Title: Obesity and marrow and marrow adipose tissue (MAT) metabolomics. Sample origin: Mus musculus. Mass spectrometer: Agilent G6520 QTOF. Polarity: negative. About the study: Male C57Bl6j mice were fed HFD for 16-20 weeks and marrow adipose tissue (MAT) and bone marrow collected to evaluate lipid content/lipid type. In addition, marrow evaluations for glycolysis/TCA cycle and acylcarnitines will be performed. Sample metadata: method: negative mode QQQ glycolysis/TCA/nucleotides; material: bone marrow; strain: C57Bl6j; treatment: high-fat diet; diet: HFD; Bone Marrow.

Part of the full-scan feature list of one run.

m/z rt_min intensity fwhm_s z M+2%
59.014 21.58 1.9e3 7 - -
312.906 21.61 1.6e3 62 - -
133.014 21.68 4.2e3 8 - -
174.041 21.68 3.9e3 7 - -
611.148 21.68 2.3e3 7 - -
362.053 21.68 2.1e3 7 - -
124.007 21.68 1.7e3 9 - -
606.075 21.68 1.5e3 7 - -
322.047 21.68 1.4e3 7 - -
346.057 21.73 4.9e3 7 - -
323.031 21.74 1.4e3 5 - -
115.003 21.74 1.3e3 7 - -
327.018 21.79 1.4e3 20 - -
154.946 21.81 4.4e3 138 1 -
675.252 21.81 1.6e3 9 1 -
287.913 21.83 2.0e3 20 - -
487.285 21.84 4.9e3 19 - -
210.932 21.84 3.6e3 19 - -
310.903 21.88 3.2e3 20 - -
174.953 21.91 2.2e3 12 - -
463.269 21.91 2.0e3 19 - -
312.906 21.91 1.8e3 31 - -
503.278 21.93 1.7e3 50 - -
433.297 21.96 1.8e3 19 - -
279.233 21.96 1.3e3 71 - -
230.530 21.98 5.1e3 9 2 -
233.925 21.98 3.3e3 19 - -
374.124 21.98 2.4e3 10 2 -
462.269 21.98 1.3e3 20 - -
338.992 21.99 5.1e3 8 - -
500.025 21.99 3.0e3 8 1 -
749.251 21.99 2.9e3 8 1 9
484.051 22.01 4.2e3 9 1 -
133.015 22.08 3.5e3 4 - -
808.120 22.13 2.4e3 6 1 -
403.558 22.14 1.8e3 7 - -
347.042 22.29 4.4e3 4 - -
174.951 22.29 2.7e3 37 - -
346.057 22.31 3.3e3 4 - -
133.014 22.31 2.9e3 7 - -
